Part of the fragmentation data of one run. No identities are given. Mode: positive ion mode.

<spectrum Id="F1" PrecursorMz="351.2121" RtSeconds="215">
<mass>85.0639 123.0439 192.0730 197.0112 203.0820 209.0792 228.1119 264.1464 267.0774 307.1355 333.1747 349.1608 349.2000 351.2144</mass>
<int>3 3 3 4 3 4 3 3 4 4 4 34 16 100</int>
</spectrum>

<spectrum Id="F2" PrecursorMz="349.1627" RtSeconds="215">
<mass>151.0959 195.0504 204.1033 205.0846 222.1136 223.1238 285.1263 290.0920 331.1791 339.1109 347.1089 347.1984 347.2592 349.1622</mass>
<int>4 2 2 3 7 2 4 2 2 2 6 5 3 100</int>
</spectrum>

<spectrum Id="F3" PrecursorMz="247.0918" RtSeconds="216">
<mass>81.0621 106.0304 132.9534 167.0693 179.0046 201.0235 202.0730 203.0365 226.1246 227.1368 228.1362 232.0512 234.1175 247.0931</mass>
<int>8 9 11 10 8 9 9 8 8 13 8 10 13 100</int>
</spectrum>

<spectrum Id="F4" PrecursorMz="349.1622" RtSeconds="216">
<mass>126.1004 167.0067 173.0985 227.1021 261.1208 263.1559 267.0469 272.1121 295.2290 303.1975 347.1048 347.1508 347.1914 349.1617</mass>
<int>2 2 2 2 3 2 2 3 2 3 6 6 3 100</int>
</spectrum>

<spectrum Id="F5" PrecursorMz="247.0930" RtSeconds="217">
<mass>99.0411 100.0445 110.0633 160.9971 161.0160 169.1261 172.9556 201.1200 201.8833 209.1535 231.1351 234.1053 237.0681 247.0954</mass>
<int>5 6 8 6 6 7 7 9 5 6 8 8 6 100</int>
</spectrum>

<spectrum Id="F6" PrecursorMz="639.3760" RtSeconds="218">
<mass>285.1620 301.1553 329.1480 343.1675 344.1728 345.1826 365.1378 467.2443 468.2478 469.2568 593.3364 594.3326 595.3428 639.3702</mass>
<int>19 25 23 16 65 35 16 14 81 17 100 32 16 82</int>
</spectrum>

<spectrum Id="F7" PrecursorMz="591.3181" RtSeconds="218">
<mass>166.0839 197.1086 201.0840 285.1595 299.1758 300.1788 337.1096 344.1673 345.1828 366.1436 466.2278 470.2675 471.2737 591.3137</mass>
<int>16 13 11 16 100 20 15 13 69 11 15 51 12 75</int>
</spectrum>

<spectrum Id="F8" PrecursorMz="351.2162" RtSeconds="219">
<mass>124.0365 143.1061 149.0596 189.1277 191.0633 270.0787 272.0668 282.0869 307.1237 311.1561 333.1992 349.1685 349.1989 351.2133</mass>
<int>3 2 3 4 2 2 3 2 3 3 3 5 17 100</int>
</spectrum>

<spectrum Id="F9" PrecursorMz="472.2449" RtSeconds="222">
<mass>261.1110 270.1123 285.0627 287.1378 310.1429 325.1460 330.1322 346.1295 347.1643 371.0968 412.2256 425.1850 454.2333 472.2477</mass>
<int>19 14 13 16 13 14 14 14 37 16 20 15 22 100</int>
</spectrum>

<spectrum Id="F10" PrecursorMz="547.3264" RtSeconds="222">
<mass>233.0806 297.1595 298.1661 335.1825 337.1037 338.1101 339.1191 422.2423</mass>
<int>11 8 11 4 100 35 5 9</int>
</spectrum>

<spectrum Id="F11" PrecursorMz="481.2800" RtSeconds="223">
<mass>99.0408 191.1096 231.1365 325.1745 403.2521 409.2380 411.2490 421.2670 427.2503 445.2659 446.2624 463.2662 464.2693 481.2829</mass>
<int>11 8 8 9 10 9 9 9 16 7 8 57 23 100</int>
</spectrum>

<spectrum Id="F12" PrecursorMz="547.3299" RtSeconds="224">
<mass>89.0586 146.0938 233.0759 297.1618 298.1665 337.1046 338.1074 422.2468 547.3252</mass>
<int>4 4 17 4 7 100 15 4 13</int>
</spectrum>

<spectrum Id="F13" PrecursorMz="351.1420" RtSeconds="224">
<mass>106.0287 140.0697 150.0665 151.1163 167.0833 181.0854 206.1210 269.1461 271.0345 288.1922 291.1188 333.2097 349.1989 351.1467</mass>
<int>16 17 18 20 16 16 21 20 17 17 30 39 47 100</int>
</spectrum>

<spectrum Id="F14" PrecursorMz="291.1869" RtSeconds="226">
<mass>91.0531 105.0352 181.0385 184.9631 199.1590 218.1087 244.0677 256.0618 263.0904 272.1038 274.1451 285.0562 289.1800 291.1862</mass>
<int>19 13 4 4 4 3 4 4 3 4 5 7 4 100</int>
</spectrum>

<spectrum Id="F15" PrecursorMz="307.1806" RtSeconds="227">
<mass>123.0792 126.0978 172.1018 201.1178 208.1098 215.0119 221.1508 224.0857 238.9609 261.9332 262.1484 277.0525 305.1814 307.1823</mass>
<int>10 10 10 11 10 9 10 10 10 9 14 9 16 100</int>
</spectrum>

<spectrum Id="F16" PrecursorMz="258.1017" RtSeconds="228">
<mass>105.0311 149.0165 163.0761 164.0789 183.0646 197.0116 199.1529 215.0228 216.0276 229.0821 239.1655 240.1281 247.0652 258.1025</mass>
<int>15 11 43 49 9 26 15 58 10 17 10 16 11 100</int>
</spectrum>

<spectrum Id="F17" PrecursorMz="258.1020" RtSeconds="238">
<mass>105.0335 160.9924 163.0760 164.0789 179.0028 191.0583 197.0125 197.0864 206.0878 209.0674 215.0229 216.0267 240.1345 258.1025</mass>
<int>22 6 20 9 15 6 38 23 18 10 59 6 7 100</int>
</spectrum>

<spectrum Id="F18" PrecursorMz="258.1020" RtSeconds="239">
<mass>105.0339 106.0362 117.0920 145.0712 160.9897 163.0751 164.0782 179.0019 197.0123 197.0834 206.0875 209.0654 215.0225 258.1032</mass>
<int>11 4 5 5 8 14 7 18 32 22 18 7 37 100</int>
</spectrum>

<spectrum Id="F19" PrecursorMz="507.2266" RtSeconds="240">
<mass>261.1118 267.1268 267.1591 269.1061 270.1058 275.1226 287.1168 288.1173 305.1290 306.1324 485.2739 489.2248 505.2909 507.2255</mass>
<int>8 4 19 18 5 4 20 7 36 5 6 4 5 100</int>
</spectrum>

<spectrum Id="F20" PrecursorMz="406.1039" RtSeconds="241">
<mass>78.0351 106.0286 124.0392 125.0433 125.0959 227.1243 245.1398 369.2280 387.2355 388.2387 406.1045</mass>
<int>6 66 100 9 5 5 8 6 17 6 100</int>
</spectrum>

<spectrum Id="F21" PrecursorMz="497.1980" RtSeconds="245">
<mass>259.0926 261.1093 262.1112 437.1763 497.2016</mass>
<int>6 100 12 5 21</int>
</spectrum>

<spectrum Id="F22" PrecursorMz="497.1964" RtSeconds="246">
<mass>175.1122 235.1326 259.0987 261.1093 262.1115 377.1554 497.1981</mass>
<int>7 5 13 100 11 8 47</int>
</spectrum>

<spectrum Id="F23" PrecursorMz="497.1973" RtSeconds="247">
<mass>117.0680 133.1018 259.0950 260.0951 261.1100 262.1110 377.1551 378.1593 437.1788 495.2164 497.1997</mass>
<int>4 6 52 6 100 10 8 4 6 5 56</int>
</spectrum>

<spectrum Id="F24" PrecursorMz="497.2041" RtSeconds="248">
<mass>259.0938 260.1007 261.1086 262.1131 437.1727 497.1977</mass>
<int>100 21 66 7 4 25</int>
</spectrum>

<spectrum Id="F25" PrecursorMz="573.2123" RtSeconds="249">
<mass>259.0939 261.1124 262.1148 337.1034 338.1088 365.1388</mass>
<int>39 44 6 100 15 18</int>
</spectrum>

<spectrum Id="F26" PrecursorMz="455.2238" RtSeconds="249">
<mass>189.1091 199.1487 204.1042 267.1136 297.1547 355.1161 359.1535 380.1461 409.7047 417.2520 453.1943 453.2481 453.2906 455.2294</mass>
<int>9 9 10 9 9 9 9 10 12 11 13 8 21 100</int>
</spectrum>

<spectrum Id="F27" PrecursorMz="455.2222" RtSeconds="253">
<mass>83.0927 123.0450 124.0747 143.0303 149.0591 227.0572 277.0987 327.0782 329.6685 343.1257 393.0223 453.2499 453.2792 455.2243</mass>
<int>7 7 10 7 11 7 11 8 7 7 11 11 13 100</int>
</spectrum>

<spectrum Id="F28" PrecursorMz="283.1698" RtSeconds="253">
<mass>95.0802 105.0343 107.0506 108.0564 133.0657 137.0957 153.1251 163.1151 232.0690 241.0404 241.8841 251.9412 265.2614 283.1674</mass>
<int>12 13 100 9 15 10 11 10 10 11 10 11 13 56</int>
</spectrum>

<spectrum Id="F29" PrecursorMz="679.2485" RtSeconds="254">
<mass>305.1227 337.1026 338.1067 365.1375 366.1394 677.3788</mass>
<int>4 41 10 100 20 4</int>
</spectrum>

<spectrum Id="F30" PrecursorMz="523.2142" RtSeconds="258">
<mass>143.1096 172.0274 290.0559 305.1281 337.0981 339.1771 344.1559 448.2978 483.0096 501.1474 520.3378 521.2517 521.3106 523.2114</mass>
<int>10 9 8 9 11 10 10 9 9 10 11 12 30 100</int>
</spectrum>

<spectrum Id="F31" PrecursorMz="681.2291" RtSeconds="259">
<mass>337.1053 338.1104 364.2296 365.1361 366.1370 367.1180 368.1173</mass>
<int>100 12 4 89 19 33 11</int>
</spectrum>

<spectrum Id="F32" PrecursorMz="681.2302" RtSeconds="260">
<mass>337.1057 338.1048 351.2231 365.1370 366.1396 367.1172 368.1242 462.1825</mass>
<int>62 19 6 100 38 33 8 5</int>
</spectrum>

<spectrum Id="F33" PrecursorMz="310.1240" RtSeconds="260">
<mass>82.9903 100.0212 116.0157 118.0312 166.9568 184.9666 197.9964 205.1219 223.0199 254.0620 279.0823 293.2109 308.1907 310.1236</mass>
<int>5 28 29 23 100 14 13 6 15 16 9 10 5 30</int>
</spectrum>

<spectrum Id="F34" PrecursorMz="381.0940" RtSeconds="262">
<mass>115.0539 152.1153 166.0951 182.1877 199.0324 209.0825 229.8693 233.0835 277.0754 288.0586 360.1729 364.2101 379.1802 381.0919</mass>
<int>10 11 10 11 9 11 10 23 9 10 11 11 11 100</int>
</spectrum>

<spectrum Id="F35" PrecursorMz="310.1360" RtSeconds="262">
<mass>100.0209 116.0172 118.0339 118.0958 125.0913 153.1405 166.9570 168.9534 184.9682 223.0170 254.0687 269.1154 279.0818 293.2101</mass>
<int>14 19 71 11 12 14 100 13 13 11 12 13 11 28</int>
</spectrum>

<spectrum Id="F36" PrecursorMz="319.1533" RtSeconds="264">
<mass>89.0631 106.0370 149.0606 150.0604 151.0684 160.1246 163.0806 197.0123 257.1645 262.1129 268.8416 281.0746 295.7857 319.1502</mass>
<int>8 6 13 13 12 7 8 8 6 8 6 7 6 100</int>
</spectrum>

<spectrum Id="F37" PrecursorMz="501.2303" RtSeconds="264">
<mass>95.0485 133.0573 201.1286 210.0256 233.0762 261.1084 261.1490 262.1176 269.8379 321.1748 430.1425 451.0486 459.1732 499.2799</mass>
<int>11 9 30 8 24 100 8 20 8 9 8 8 8 11</int>
</spectrum>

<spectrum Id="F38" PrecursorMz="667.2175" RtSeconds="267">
<mass>337.1057 338.1083 353.1005 354.1027 355.1037</mass>
<int>60 10 100 20 4</int>
</spectrum>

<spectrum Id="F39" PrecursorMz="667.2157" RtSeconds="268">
<mass>337.1049 338.1071 353.0998 354.1018 355.1076</mass>
<int>50 8 100 18 4</int>
</spectrum>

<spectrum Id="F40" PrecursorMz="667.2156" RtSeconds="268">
<mass>337.1056 338.1110 353.1000 354.1031 355.1047</mass>
<int>48 12 100 14 6</int>
</spectrum>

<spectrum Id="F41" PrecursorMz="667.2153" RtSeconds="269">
<mass>337.1061 338.1038 353.1008 354.1020</mass>
<int>54 8 100 15</int>
</spectrum>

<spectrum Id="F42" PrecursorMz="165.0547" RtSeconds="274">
<mass>105.0350 106.0373 121.0284 121.0997 123.0822 130.9990 145.0186 152.0571 165.0561</mass>
<int>18 25 43 5 5 7 7 10 100</int>
</spectrum>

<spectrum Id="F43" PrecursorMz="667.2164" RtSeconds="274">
<mass>185.1352 227.1420 335.2150 337.1051 338.1087 353.0579 353.0995 354.1033 355.1082 549.2318 609.2531 610.2593</mass>
<int>5 5 7 100 18 5 76 16 7 7 13 6</int>
</spectrum>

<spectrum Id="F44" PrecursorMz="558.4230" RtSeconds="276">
<mass>117.0899 121.0652 175.1302 177.0626 214.0177 292.2207 297.8625 321.1693 337.1016 366.1607 388.0658 541.3940 542.3912 558.4229</mass>
<int>40 13 26 13 13 13 16 13 100 15 19 63 18 50</int>
</spectrum>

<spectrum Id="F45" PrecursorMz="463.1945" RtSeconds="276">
<mass>169.1048 217.1443 263.1665 289.1073 304.1010 347.1297 375.0738 403.3067 412.6831 438.2348 461.2116 461.2631 461.3152 463.1923</mass>
<int>6 6 6 7 6 10 6 7 6 7 11 7 12 100</int>
</spectrum>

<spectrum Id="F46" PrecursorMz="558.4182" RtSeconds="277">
<mass>117.0908 173.1262 175.1320 233.1808 261.0971 277.0518 301.1433 337.1056 338.1090 380.1924 489.3346 530.2591 541.3939 558.4166</mass>
<int>74 37 34 52 30 41 31 98 30 31 31 31 47 100</int>
</spectrum>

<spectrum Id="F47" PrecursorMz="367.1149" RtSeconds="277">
<mass>177.0521 365.1360</mass>
<int>15 100</int>
</spectrum>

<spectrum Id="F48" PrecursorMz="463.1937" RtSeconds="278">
<mass>150.0707 154.0961 161.0910 180.1051 233.0739 245.0713 341.1535 345.1526 347.1099 355.1811 357.1154 460.6954 461.2497 463.1933</mass>
<int>2 2 2 2 2 2 2 2 11 2 2 2 4 100</int>
</spectrum>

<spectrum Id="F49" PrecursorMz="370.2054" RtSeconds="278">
<mass>105.0326 116.0714 117.0313 123.0891 123.1163 132.0124 161.0626 177.0542 178.0637 233.0788 285.1149 310.1860 348.0942 370.2028</mass>
<int>18 18 15 12 15 41 23 100 19 15 31 22 12 91</int>
</spectrum>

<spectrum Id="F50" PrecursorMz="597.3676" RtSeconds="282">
<mass>149.0597 180.1016 269.1333 305.1823 306.1965 319.1209 353.2357 459.5621 474.1601 525.1368 531.2394 547.3408 572.2703 595.3211</mass>
<int>9 100 24 25 9 8 16 8 10 8 11 8 8 8</int>
</spectrum>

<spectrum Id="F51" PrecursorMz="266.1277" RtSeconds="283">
<mass>89.0218 140.0038 154.0045 155.0513 163.0118 182.0404 183.0479 191.0387 210.0625 219.0583 237.0158 237.0673 238.0983 249.1509</mass>
<int>17 41 67 27 33 44 18 39 100 45 17 34 41 26</int>
</spectrum>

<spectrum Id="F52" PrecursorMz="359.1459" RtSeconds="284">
<mass>105.0347 109.1005 127.0373 147.1141 149.0610 163.0752 175.0725 257.2304 259.1628 263.1934 275.2000 347.2009 357.2804 359.1492</mass>
<int>9 8 8 9 18 100 8 8 8 8 10 17 31 61</int>
</spectrum>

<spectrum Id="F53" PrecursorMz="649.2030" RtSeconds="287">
<mass>335.0870 337.1048 338.1075</mass>
<int>15 100 15</int>
</spectrum>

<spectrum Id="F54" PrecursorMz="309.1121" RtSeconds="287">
<mass>81.0689 119.0514 119.0894 131.0490 147.0450 175.0853 199.0958 221.0921 225.0928 275.2021 291.2026 292.2354 298.3141 309.1147</mass>
<int>13 14 10 14 100 10 10 10 57 16 13 16 12 66</int>
</spectrum>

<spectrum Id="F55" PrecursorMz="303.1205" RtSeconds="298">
<mass>84.9600 149.0693 161.1293 165.1265 171.0707 179.1787 191.1816 241.0942 264.0685 265.1219 281.1417 287.1997 301.1086 303.1180</mass>
<int>9 7 8 8 8 6 8 9 7 6 8 7 11 100</int>
</spectrum>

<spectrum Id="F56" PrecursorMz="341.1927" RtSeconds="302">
<mass>105.0357 133.0881 145.0305 147.0445 163.0746 223.0727 240.2351 255.1065 282.0930 307.2165 316.1134 324.2170 339.1199 341.1923</mass>
<int>18 6 9 9 100 10 6 6 9 7 8 6 12 34</int>
</spectrum>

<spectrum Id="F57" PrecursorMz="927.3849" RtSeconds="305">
<mass>131.0827 167.0888 181.1047 227.1457 365.2050 687.3084 747.3281 790.9898 807.3605 867.3698 868.3794 923.0197 924.0167 927.3853</mass>
<int>8 8 5 5 6 5 8 7 9 24 9 29 17 100</int>
</spectrum>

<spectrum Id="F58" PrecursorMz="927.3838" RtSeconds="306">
<mass>147.0805 247.1508 305.1831 507.2363 567.2498 747.3170 749.3351 807.3079 807.3571 867.3584 868.3720 923.0106 924.0280 927.3822</mass>
<int>4 4 4 7 8 5 5 4 9 22 10 18 12 100</int>
</spectrum>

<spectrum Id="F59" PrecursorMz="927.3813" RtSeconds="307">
<mass>167.0886 251.1441 365.2074 366.2112 507.2328 627.2733 747.3215 807.3406 867.3588 868.3600 869.3869 923.0100 924.0331 927.3820</mass>
<int>4 3 3 3 4 6 8 5 15 8 4 14 8 100</int>
</spectrum>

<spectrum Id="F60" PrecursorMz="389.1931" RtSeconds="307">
<mass>107.0874 117.0765 147.1155 149.1374 155.0361 173.1307 215.0201 309.2563 321.7091 353.2366 370.3146 371.2581 387.1853 389.1904</mass>
<int>4 4 6 5 5 5 7 8 5 7 7 11 5 100</int>
</spectrum>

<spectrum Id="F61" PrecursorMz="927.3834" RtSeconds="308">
<mass>247.1416 305.1899 365.2143 567.2526 687.3086 688.3044 747.3090 807.3407 808.3390 867.3777 868.3773 923.0128 924.0154 927.3840</mass>
<int>4 5 4 6 5 4 4 8 4 16 6 16 7 100</int>
</spectrum>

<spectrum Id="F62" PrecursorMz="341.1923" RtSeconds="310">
<mass>105.0325 121.0629 135.0453 149.0589 163.0744 164.0762 179.1117 255.1053 265.1760 270.0392 285.1293 325.2528 339.1057 341.1916</mass>
<int>30 6 6 10 74 12 7 8 6 7 7 6 27 100</int>
</spectrum>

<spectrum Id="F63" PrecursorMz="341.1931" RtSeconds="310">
<mass>105.0337 123.0475 140.1564 161.0585 163.0748 164.0781 269.1366 270.1407 279.7369 285.1317 310.0524 339.1124 339.1817 341.1942</mass>
<int>13 2 4 3 50 7 2 2 3 3 2 17 6 100</int>
</spectrum>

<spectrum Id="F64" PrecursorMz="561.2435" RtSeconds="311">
<mass>183.1093 188.0576 249.0774 251.1263 267.1538 321.1559 381.1822 441.1980 442.1935 449.2383 485.1709 501.2325 559.3198 561.2407</mass>
<int>11 11 9 11 10 11 15 16 10 11 10 15 33 100</int>
</spectrum>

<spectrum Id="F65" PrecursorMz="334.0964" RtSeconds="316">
<mass>105.0337 149.0597 150.0634 334.0974</mass>
<int>9 100 14 20</int>
</spectrum>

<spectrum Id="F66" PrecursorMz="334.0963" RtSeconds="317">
<mass>105.0339 149.0596 150.0628 334.0961</mass>
<int>10 100 16 20</int>
</spectrum>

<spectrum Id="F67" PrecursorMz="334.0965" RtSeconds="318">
<mass>105.0335 149.0598 150.0634 334.0969</mass>
<int>9 100 12 38</int>
</spectrum>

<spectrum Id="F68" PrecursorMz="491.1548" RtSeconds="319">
<mass>105.0337 149.0596 197.0123 215.0229 334.0969 335.0995 475.1064</mass>
<int>8 18 6 5 100 10 8</int>
</spectrum>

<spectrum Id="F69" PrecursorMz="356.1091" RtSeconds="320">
<mass>105.0340 119.0860 149.0599 160.9940 179.0017 215.0204 285.0639 311.0794 356.1110</mass>
<int>19 5 100 4 6 5 6 5 51</int>
</spectrum>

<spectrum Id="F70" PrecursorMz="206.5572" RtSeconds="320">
<mass>105.0340 106.0371 148.0853 150.9875 165.1138 179.0051 195.0515 197.0125 204.0555</mass>
<int>100 5 4 5 4 5 25 20 18</int>
</spectrum>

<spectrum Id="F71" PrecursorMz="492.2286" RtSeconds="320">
<mass>105.0336 149.0599 197.0117 215.0229 334.0971 335.0995 475.1062</mass>
<int>8 19 5 5 100 11 7</int>
</spectrum>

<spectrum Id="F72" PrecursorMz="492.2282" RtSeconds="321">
<mass>105.0339 149.0600 179.0016 197.0121 215.0228 334.0968 335.0979 371.0790 389.0908 475.1082</mass>
<int>10 24 5 6 7 100 10 4 5 8</int>
</spectrum>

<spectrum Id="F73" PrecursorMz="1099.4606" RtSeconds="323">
<mass>183.1207 477.2603 679.3101 739.3318 799.3555 800.3494 919.3986 920.3925 979.4293 980.4534 1039.4343 1040.4491 1096.5035 1099.4547</mass>
<int>3 3 3 3 4 4 7 5 7 4 10 4 3 100</int>
</spectrum>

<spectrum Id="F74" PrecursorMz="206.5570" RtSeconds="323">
<mass>84.9603 95.0528 105.0328 109.1022 124.0867 150.9718 165.1129 166.0952 171.9945 179.0030 195.0481 197.0095 200.9994 204.0584</mass>
<int>7 10 100 8 9 5 32 6 5 30 25 25 5 6</int>
</spectrum>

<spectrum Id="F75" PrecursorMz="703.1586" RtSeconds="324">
<mass>149.0607 197.0131 215.0197 337.1012 337.1268 338.1202 371.0839 389.0455 391.1872 393.2657 407.0561 408.0616 409.0564 703.1600</mass>
<int>32 10 16 7 6 8 6 17 7 5 100 10 18 12</int>
</spectrum>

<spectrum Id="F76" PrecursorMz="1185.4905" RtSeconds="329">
<mass>155.0691 179.0871 337.1009 444.2549 885.3821 945.4069 1005.4474 1006.4281 1065.4536 1066.4587 1125.4705 1126.4899 1182.5465 1185.4961</mass>
<int>3 3 2 2 5 6 4 4 7 3 6 5 2 100</int>
</spectrum>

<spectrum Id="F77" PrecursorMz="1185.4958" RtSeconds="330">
<mass>155.0726 195.1198 503.2911 563.3154 945.4123 946.4199 1005.4355 1006.4393 1065.4647 1066.4446 1125.4724 1126.4734 1127.4852 1185.4993</mass>
<int>3 3 5 3 5 4 13 4 6 5 12 7 4 100</int>
</spectrum>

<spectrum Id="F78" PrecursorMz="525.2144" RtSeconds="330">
<mass>105.0330 149.0579 157.0834 175.1517 184.0816 191.0707 193.0833 261.1183 305.1024 306.1039 387.0801 403.1591 409.1296 525.2077</mass>
<int>4 5 3 3 3 4 3 5 8 3 3 3 6 100</int>
</spectrum>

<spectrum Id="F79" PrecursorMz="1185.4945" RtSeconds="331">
<mass>205.1034 504.2805 765.3680 825.3632 885.4024 945.4138 1005.4291 1065.4448 1066.4633 1067.4646 1125.4871 1126.4764 1127.4816 1185.4945</mass>
<int>2 2 3 3 4 9 5 8 3 2 9 7 3 100</int>
</spectrum>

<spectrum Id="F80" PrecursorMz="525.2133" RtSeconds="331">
<mass>149.0565 157.0835 209.1458 231.0594 261.1214 305.1043 306.1030 357.1321 403.1627 409.1283 411.1283 466.9886 477.1999 523.3129</mass>
<int>41 100 42 30 41 68 27 38 27 37 38 33 30 29</int>
</spectrum>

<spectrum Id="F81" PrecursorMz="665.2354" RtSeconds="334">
<mass>337.1045 338.1079 351.1205 352.1230</mass>
<int>57 7 100 22</int>
</spectrum>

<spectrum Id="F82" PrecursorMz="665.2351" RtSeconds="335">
<mass>337.1051 338.1075 351.1208 352.1244 353.1244</mass>
<int>65 12 100 19 5</int>
</spectrum>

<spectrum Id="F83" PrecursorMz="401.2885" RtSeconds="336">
<mass>99.9854 123.0441 183.1083 197.0186 212.1015 345.1405 346.1458 353.2784 383.2969 399.0771 399.2465 399.3092 399.4466 401.2863</mass>
<int>1 1 1 1 1 3 2 1 2 3 1 3 1 100</int>
</spectrum>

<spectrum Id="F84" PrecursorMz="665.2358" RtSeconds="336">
<mass>337.1057 338.1083 351.1202 352.1235</mass>
<int>84 14 100 23</int>
</spectrum>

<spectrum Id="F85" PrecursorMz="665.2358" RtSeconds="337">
<mass>337.1047 338.1084 351.1204 352.1233</mass>
<int>81 16 100 23</int>
</spectrum>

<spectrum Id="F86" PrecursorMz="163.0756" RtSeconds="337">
<mass>103.0512 105.0331 116.0729 117.9406 119.0494 124.0866 163.0737</mass>
<int>4 43 6 3 30 4 100</int>
</spectrum>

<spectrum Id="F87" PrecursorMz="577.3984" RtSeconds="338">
<mass>143.0693 261.1096 267.1535 279.7765 323.3918 337.1064 338.1068 351.1220 356.6619 365.1408 556.2635 575.0861 575.3035 577.3950</mass>
<int>5 43 5 7 5 97 17 8 5 10 5 4 4 100</int>
</spectrum>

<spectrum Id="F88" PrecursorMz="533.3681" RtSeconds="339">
<mass>105.0328 113.0579 149.0596 150.0618 169.0992 193.0836 200.1160 215.0250 307.1183 308.1255 351.1430 531.3130 531.3618 533.3668</mass>
<int>8 6 100 6 5 31 4 4 28 8 11 4 9 84</int>
</spectrum>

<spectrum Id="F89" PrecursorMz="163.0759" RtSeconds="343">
<mass>105.0340 105.9651 106.0430 119.0503 163.0752</mass>
<int>82 3 6 4 100</int>
</spectrum>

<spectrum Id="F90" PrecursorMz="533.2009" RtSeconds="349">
<mass>105.0336 163.0744 362.1279 363.1305 503.1375 504.1426</mass>
<int>16 10 100 10 20 6</int>
</spectrum>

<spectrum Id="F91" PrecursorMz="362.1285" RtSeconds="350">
<mass>105.0335 163.0759 164.0786 362.1286</mass>
<int>24 100 15 20</int>
</spectrum>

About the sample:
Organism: Homo sapiens
Instrument: maXis
Study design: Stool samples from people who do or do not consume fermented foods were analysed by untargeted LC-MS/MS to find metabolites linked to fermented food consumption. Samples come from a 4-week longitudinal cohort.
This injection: material: feces
Title: Danone fermentation study
Tags: fecal, fermentation, fermented foods
Accession: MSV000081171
